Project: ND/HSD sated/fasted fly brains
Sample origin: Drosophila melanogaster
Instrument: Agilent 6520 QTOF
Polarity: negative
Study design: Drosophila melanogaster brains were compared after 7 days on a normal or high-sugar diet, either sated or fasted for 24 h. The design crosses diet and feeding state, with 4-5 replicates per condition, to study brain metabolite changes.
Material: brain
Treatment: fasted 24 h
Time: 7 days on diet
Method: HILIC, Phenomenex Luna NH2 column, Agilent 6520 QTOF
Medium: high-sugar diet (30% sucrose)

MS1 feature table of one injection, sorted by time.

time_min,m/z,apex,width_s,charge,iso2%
12.01,576.563,2.1e3,23,-,-
12.01,247.040,1.8e3,42,-,-
12.01,518.605,1.7e3,24,-,-
12.01,460.646,1.5e3,13,-,-
12.01,154.946,1.4e3,6,-,-
12.01,624.540,1.1e3,14,-,-
12.01,462.643,1.1e3,23,-,-
12.01,286.914,1.0e3,6,-,-
12.01,286.771,9.2e2,26,-,-
12.01,379.910,7.7e2,20,-,-
12.01,638.519,7.0e2,13,-,-
12.02,288.908,6.4e2,10,-,-
12.04,388.711,2.0e3,21,-,-
12.06,958.973,9.8e2,37,-,-
12.06,576.213,7.6e2,11,1,-
12.06,1030.253,6.6e2,13,-,-
12.06,598.190,6.6e2,7,-,-
12.07,270.974,1.2e3,5,-,-
12.07,958.959,8.5e2,7,-,-
12.07,789.466,7.8e2,25,-,-
12.09,426.707,9.6e2,4,-,-
12.09,540.228,8.5e2,7,-,-
12.14,200.933,1.7e3,15,-,-
12.14,147.024,1.6e3,7,-,-
12.14,807.004,1.6e3,18,-,-
12.14,710.995,1.2e3,18,-,-
12.14,444.853,9.9e2,7,-,-
12.14,89.061,6.8e2,9,-,-
12.16,157.165,2.0e3,18,-,-
12.16,364.855,1.6e3,16,-,-
12.16,706.014,1.5e3,18,-,-
12.16,364.936,1.4e3,15,-,-
12.16,296.890,1.4e3,7,-,-
12.16,338.976,1.3e3,7,-,-
12.16,404.847,1.3e3,16,-,-
12.16,320.937,1.1e3,7,-,-
12.16,420.975,1.0e3,7,-,-
12.16,724.508,8.6e2,8,-,-
12.16,632.737,7.5e2,11,-,-
12.16,1034.989,7.2e2,13,-,-
12.16,420.892,6.6e2,7,-,-
12.17,362.859,1.7e3,12,-,-
12.17,306.980,1.6e3,18,-,-
12.17,306.897,1.5e3,16,-,-
12.17,282.935,1.2e3,9,-,-
12.17,445.021,1.2e3,9,-,-
12.17,444.936,1.1e3,18,-,-
12.17,365.015,1.0e3,15,-,-
12.17,298.883,8.0e2,9,-,-
12.21,238.887,2.0e3,15,-,-
12.21,200.889,1.2e3,16,-,-
12.21,364.813,1.2e3,12,-,-
12.21,338.934,1.2e3,8,-,-
12.21,420.777,1.1e3,11,-,-
12.21,528.737,9.4e2,8,-,-
12.21,338.852,7.6e2,15,-,-
12.21,60.018,6.9e2,44,-,-
12.22,403.018,1.6e3,9,-,-
12.22,176.087,1.3e3,18,-,-
12.22,388.981,1.2e3,18,-,-
12.22,446.850,7.1e2,16,-,-
12.22,442.948,6.5e2,7,-,-
12.24,304.857,2.1e3,28,-,-
12.24,426.939,1.7e3,16,-,-
12.24,422.777,9.3e2,10,-,-
12.26,468.981,2.0e3,18,-,-
12.26,469.064,1.8e3,18,-,-
12.26,328.942,1.8e3,16,-,-
12.26,95.018,1.2e3,15,-,-
12.26,550.978,1.2e3,16,-,-
12.26,354.902,1.1e3,15,-,-
12.26,230.962,8.6e2,14,-,-
12.27,509.016,1.5e3,19,-,-
12.27,516.949,1.2e3,40,-,-
12.27,508.938,1.2e3,12,-,-
12.27,282.893,1.2e3,18,-,-
12.27,320.893,1.1e3,15,-,-
12.27,710.473,1.1e3,15,-,-
12.27,444.899,1.1e3,23,-,-
12.27,247.986,9.0e2,8,-,-
12.27,346.015,8.5e2,14,-,-
12.27,723.983,8.2e2,23,2,-
12.27,534.807,6.7e2,9,-,-
12.29,258.985,1.5e3,12,-,-
12.29,127.001,1.5e3,23,-,-
12.29,386.856,1.3e3,16,-,-
12.29,508.784,8.6e2,18,-,-
12.29,156.955,8.5e2,9,-,-
12.29,484.899,8.4e2,11,-,-
12.29,329.987,8.3e2,9,-,-
12.29,470.780,7.8e2,11,-,-
12.29,526.980,7.5e2,20,-,-
12.29,322.887,7.3e2,8,-,-
12.29,550.855,7.0e2,8,-,-
12.31,127.041,1.7e3,14,-,-
12.31,492.939,1.5e3,16,-,-
12.31,306.069,1.1e3,16,-,-
12.31,516.984,1.1e3,15,-,-
12.31,99.044,9.9e2,18,-,-
12.31,392.974,8.9e2,15,-,-
12.31,551.060,8.8e2,15,-,-
12.32,468.941,2.0e3,25,-,-
12.32,254.960,1.8e3,16,-,-
12.32,574.990,1.2e3,31,-,-
12.32,551.026,8.3e2,25,-,-
12.32,526.896,7.7e2,11,-,-
12.32,224.021,6.6e2,9,-,-
12.32,408.829,6.5e2,10,-,-
12.34,176.044,1.2e3,16,-,-
12.34,404.810,9.1e2,17,-,-
12.36,450.861,1.0e3,11,-,-
12.36,248.939,9.8e2,16,-,-
12.36,171.181,9.3e2,14,-,-
12.36,458.865,8.3e2,11,-,-
12.36,136.977,7.5e2,11,-,-
12.36,331.034,6.6e2,14,-,-
12.36,115.117,6.6e2,14,-,-
12.37,469.026,1.9e3,16,-,-
12.37,255.232,1.6e3,55,-,-
12.37,388.938,1.1e3,26,-,-
12.37,388.852,1.1e3,14,-,-
12.37,338.925,1.0e3,21,-,-
12.37,346.928,9.2e2,35,-,-
12.37,420.929,6.6e2,11,-,-
12.37,562.796,6.5e2,10,-,-
12.39,412.819,1.2e3,23,-,-
12.39,444.815,9.5e2,19,-,-
12.39,516.789,9.2e2,33,-,-
12.39,322.966,8.5e2,25,-,-
12.39,574.745,7.3e2,19,-,-
12.39,612.790,6.8e2,8,-,-
12.42,344.854,1.6e3,19,-,-
12.42,306.854,1.4e3,16,-,-
12.42,334.896,1.3e3,6,-,-
12.42,368.895,1.2e3,24,-,-
12.42,227.200,1.2e3,29,-,-
12.42,256.926,1.0e3,18,-,-
12.42,450.895,9.4e2,9,-,-
12.42,492.819,8.4e2,15,-,-
12.42,182.922,8.1e2,29,-,-
12.42,298.923,7.7e2,35,-,-
12.42,258.922,6.8e2,7,-,-
12.44,410.900,1.6e3,24,-,-
12.44,171.138,1.1e3,58,-,-
12.44,518.781,8.2e2,9,-,-
12.44,137.034,7.9e2,14,-,-
12.46,410.821,1.4e3,23,-,-
12.46,364.816,6.8e2,11,-,-
12.51,450.819,9.7e2,23,-,-
12.51,514.801,9.1e2,7,-,-
12.51,208.932,9.1e2,18,-,-
12.51,306.024,8.5e2,29,-,-
12.51,622.752,8.2e2,15,-,-
12.52,180.041,1.3e3,15,-,-
12.52,164.975,1.2e3,13,-,-
12.52,248.896,1.2e3,30,-,-
12.52,362.814,7.6e2,6,-,-
12.52,258.924,7.0e2,8,-,-
12.52,214.921,6.8e2,5,-,-
12.54,710.475,8.8e2,7,1,-
12.54,422.989,7.5e2,19,-,-
12.54,466.951,7.3e2,27,-,-
12.56,469.025,1.4e3,18,-,-
12.56,183.004,1.2e3,46,-,-
12.57,328.898,1.9e3,40,-,-
12.57,238.957,1.1e3,43,-,-
12.57,534.811,7.6e2,40,-,-
12.57,462.928,6.7e2,18,-,-
12.57,346.019,6.4e2,23,-,-
12.59,384.951,1.1e3,45,-,-
12.59,283.264,1.0e3,29,-,-
12.59,329.986,9.8e2,22,-,-
12.59,402.900,9.3e2,11,-,-
12.59,288.893,9.3e2,26,-,-
12.59,540.818,8.3e2,7,-,-
12.61,344.946,1.9e3,8,-,-
12.61,340.989,1.5e3,26,-,-
12.62,458.828,1.1e3,43,-,-
12.62,346.855,7.4e2,16,-,-
12.62,156.986,7.3e2,30,-,-
12.62,394.849,7.1e2,8,-,-
12.62,408.829,6.8e2,8,-,-
12.64,276.942,1.9e3,37,-,-
12.64,354.858,1.6e3,42,-,-
12.64,176.044,1.4e3,33,-,-
12.64,450.824,1.1e3,18,-,-
12.64,280.896,8.7e2,11,-,-
12.64,474.940,8.2e2,22,-,-
12.64,320.902,8.2e2,20,-,-
12.64,350.866,6.9e2,7,-,-
12.64,428.930,6.4e2,11,-,-
12.64,498.816,6.4e2,19,-,-
12.66,392.935,1.6e3,25,-,-
12.66,176.926,1.1e3,19,-,-
12.66,288.967,7.9e2,25,-,-
12.66,264.924,7.3e2,11,-,-
12.66,492.898,7.2e2,8,-,-
12.66,150.015,6.4e2,6,-,-
12.67,392.856,1.6e3,37,-,-
12.67,360.985,7.7e2,11,-,-
12.69,280.968,2.1e3,26,-,-
12.69,94.981,1.9e3,123,-,-
12.69,376.904,1.3e3,38,-,-
12.69,562.805,7.3e2,41,-,-
12.71,180.941,1.2e3,7,-,-
12.71,416.898,7.9e2,10,-,-
12.72,350.869,8.1e2,18,-,-
12.72,256.932,7.3e2,10,-,-
12.74,283.266,1.1e3,5,-,-
12.74,244.909,6.6e2,9,-,-
12.76,310.930,2.0e3,48,-,-
12.76,344.953,1.5e3,32,-,-
12.76,99.006,1.3e3,59,-,-
12.76,178.981,7.5e2,57,-,-
12.77,358.941,1.6e3,26,-,-
12.77,410.827,9.4e2,16,-,-
12.79,386.934,1.0e3,16,-,-
12.81,258.985,1.8e3,37,-,-
12.81,440.943,1.0e3,19,-,-
12.81,512.830,9.9e2,8,-,-
12.81,450.832,8.5e2,14,-,-
12.81,336.959,8.2e2,38,-,-
12.81,340.991,8.2e2,7,-,-
12.81,214.935,7.1e2,7,-,-
12.82,434.859,1.4e3,46,-,-
12.82,227.201,1.3e3,38,-,-
12.82,440.866,1.1e3,30,-,-
12.82,824.722,8.2e2,31,-,-
12.82,556.793,8.0e2,30,-,-
12.82,408.832,6.4e2,35,-,-
12.84,456.837,1.0e3,37,-,-
12.86,185.021,9.5e2,11,-,-
12.87,358.939,1.2e3,14,-,-
12.87,612.792,9.7e2,26,-,-
12.87,506.827,9.5e2,11,-,-
12.89,262.948,1.8e3,31,-,-
12.89,177.984,1.4e3,46,-,-
12.91,164.969,1.4e3,11,-,-
12.91,326.909,8.9e2,44,-,-
12.91,280.901,7.9e2,20,-,-
12.91,380.924,7.0e2,9,-,-
12.91,217.000,6.7e2,13,-,-
12.92,302.947,1.4e3,63,-,-
12.92,328.892,8.0e2,9,-,-
12.92,512.836,7.2e2,6,-,-
12.97,230.925,1.5e3,63,-,-
12.97,329.987,7.6e2,6,-,-
12.97,206.962,6.5e2,10,-,-
12.99,164.968,1.2e3,12,-,-
12.99,180.946,1.2e3,35,-,-
13.01,143.107,1.2e3,57,-,-
13.01,416.840,1.1e3,54,-,-
13.01,214.935,8.6e2,12,-,-
13.01,143.022,7.2e2,27,-,-
13.02,416.846,9.3e2,11,-,-
13.02,344.864,8.9e2,25,-,-
13.04,244.905,1.0e3,25,-,-
13.04,220.943,1.0e3,50,-,-
13.04,162.960,8.2e2,5,-,-
13.04,199.172,6.4e2,11,-,-
13.06,141.124,1.2e3,33,-,-
13.06,512.829,7.6e2,8,-,-
13.06,506.831,7.4e2,14,-,-
13.06,427.017,7.2e2,12,-,-
13.06,304.939,6.8e2,6,-,-
13.09,302.864,6.8e2,8,-,-
13.11,233.924,6.3e2,7,-,-
13.12,152.937,1.5e3,70,-,-
13.12,358.945,1.2e3,12,-,-
13.12,340.994,7.2e2,8,-,-
13.12,200.962,6.7e2,30,-,-
13.14,310.879,1.7e3,34,-,-
13.14,238.900,8.8e2,25,-,-
13.16,292.896,9.3e2,51,-,-
13.16,155.946,7.6e2,34,-,-
13.19,350.868,1.5e3,54,-,-
13.19,214.931,1.0e3,8,-,-
13.19,178.978,9.9e2,7,-,-
13.19,257.045,7.8e2,21,-,-
13.19,258.926,7.2e2,21,-,-
13.21,158.950,1.1e3,29,-,-
13.21,1030.013,9.6e2,74,1,-
13.22,244.906,1.4e3,62,-,-
13.22,174.951,1.4e3,8,-,-
13.22,263.012,1.2e3,13,-,-
13.24,276.941,1.9e3,30,-,-
13.24,193.053,7.1e2,22,-,-
13.27,880.022,1.6e3,30,-,-
13.27,1002.923,1.1e3,146,-,-
13.27,691.974,9.7e2,14,-,-
13.27,1030.012,9.3e2,10,-,-
13.27,458.824,6.5e2,15,-,-
13.29,238.954,7.8e2,12,-,-
13.29,162.960,7.8e2,20,-,-
13.32,214.935,9.9e2,11,-,-
13.32,115.077,8.1e2,16,-,-
13.32,368.841,7.4e2,13,-,-
13.32,235.181,7.2e2,49,-,-
13.34,350.872,1.3e3,14,-,-
13.37,258.983,9.5e2,7,-,-
13.37,328.891,6.8e2,12,-,-
13.39,366.852,7.2e2,8,-,-
13.41,171.140,8.1e2,13,-,-
13.41,234.921,7.4e2,7,-,-
13.44,233.045,7.0e2,22,-,-
13.47,216.923,8.9e2,28,-,-
13.49,176.929,1.6e3,78,-,-
13.49,354.852,7.0e2,13,-,-
13.51,156.986,1.1e3,17,-,-
13.52,176.045,1.5e3,47,-,-
13.52,286.970,1.3e3,18,-,-
13.52,227.201,1.2e3,34,-,-
13.52,336.903,1.0e3,6,-,-
13.52,222.930,9.0e2,9,-,-
13.52,258.984,8.3e2,15,-,-
13.54,262.951,1.1e3,31,-,-
13.54,177.983,8.9e2,10,-,-
13.54,193.054,7.1e2,29,-,-
13.56,195.938,7.2e2,18,-,-
13.57,276.942,1.4e3,32,-,-
13.57,158.951,1.1e3,21,-,-
13.59,199.171,7.3e2,57,-,-
13.61,136.032,7.9e2,9,-,-
13.62,286.906,1.6e3,28,-,-
13.62,140.940,8.5e2,45,-,-
13.64,255.233,1.9e3,135,1,-
13.66,270.933,1.3e3,27,-,-
13.66,220.942,8.4e2,26,-,-
13.66,198.908,8.1e2,11,-,-
13.66,216.921,8.0e2,8,-,-
13.67,162.959,7.4e2,12,-,-
13.67,285.098,7.0e2,28,-,-
13.69,124.963,1.0e3,55,-,-
13.71,217.003,1.0e3,64,-,-
13.71,136.034,7.7e2,14,-,-
13.72,255.106,1.6e3,36,-,-
13.76,301.050,8.8e2,36,-,-
13.76,231.064,8.2e2,18,-,-
13.77,302.146,1.0e3,18,-,-
13.77,158.948,8.4e2,11,-,-
13.79,336.905,1.1e3,23,-,-
13.79,180.942,8.8e2,4,-,-
13.81,181.007,1.2e3,26,-,-
13.81,192.902,7.5e2,28,-,-
13.82,210.915,1.2e3,25,-,-
13.82,336.898,9.3e2,11,-,-
13.84,177.984,8.5e2,37,-,-
13.84,314.918,8.3e2,12,-,-
13.84,192.954,7.2e2,8,-,-
13.84,150.941,6.8e2,9,-,-
13.86,134.972,1.6e3,71,-,-
13.86,220.888,1.3e3,18,-,-
13.86,156.989,1.3e3,8,-,-
13.86,283.263,1.2e3,41,-,-
13.86,222.928,8.4e2,17,-,-
13.87,310.888,1.5e3,19,-,-
13.87,178.059,1.5e3,35,-,-
13.87,214.925,1.3e3,8,-,-
13.87,233.045,9.0e2,13,-,-
13.89,217.000,9.7e2,14,-,-
13.89,352.863,9.1e2,42,-,-
13.89,140.937,8.4e2,45,-,-
13.91,238.900,8.8e2,16,-,-
13.92,292.896,1.2e3,35,-,-
13.92,143.107,1.1e3,32,-,-
13.94,996.010,1.2e3,86,-,-
13.94,691.977,8.7e2,16,-,-
13.97,208.069,8.6e2,34,-,-
13.99,174.107,9.5e2,31,-,-
14.01,993.504,1.6e3,13,2,-
14.01,254.905,1.2e3,11,-,-
14.01,204.963,8.7e2,5,-,-
14.02,233.052,8.9e2,13,-,-
14.02,230.917,8.8e2,23,-,-
14.04,1000.947,9.9e2,12,-,-
14.06,174.954,2.1e3,70,-,-
14.06,993.001,1.5e3,16,-,-
14.07,180.949,8.4e2,16,-,-
14.09,283.265,1.0e3,19,-,-
14.11,176.045,1.4e3,38,-,-
14.11,174.106,1.3e3,18,-,-
14.11,1000.959,1.2e3,10,-,-
14.11,1001.479,7.9e2,11,-,-
14.11,1009.977,7.8e2,6,-,-
14.11,228.933,7.5e2,8,-,-
14.12,173.957,2.1e3,66,-,-
14.12,989.974,1.9e3,11,2,-
14.12,255.107,9.8e2,22,-,-
14.12,181.008,8.2e2,10,-,-
14.14,171.138,1.3e3,35,-,-
14.14,336.904,1.0e3,6,-,-
14.16,254.903,1.0e3,18,-,-
14.16,247.043,9.8e2,22,-,-
14.16,294.896,9.2e2,15,-,-
14.16,977.976,7.6e2,18,2,-
14.16,998.973,7.4e2,13,-,-
14.16,177.981,6.5e2,14,-,-
14.16,276.936,6.4e2,11,-,-
14.17,211.061,9.1e2,67,-,-
14.22,976.962,1.2e3,11,-,-
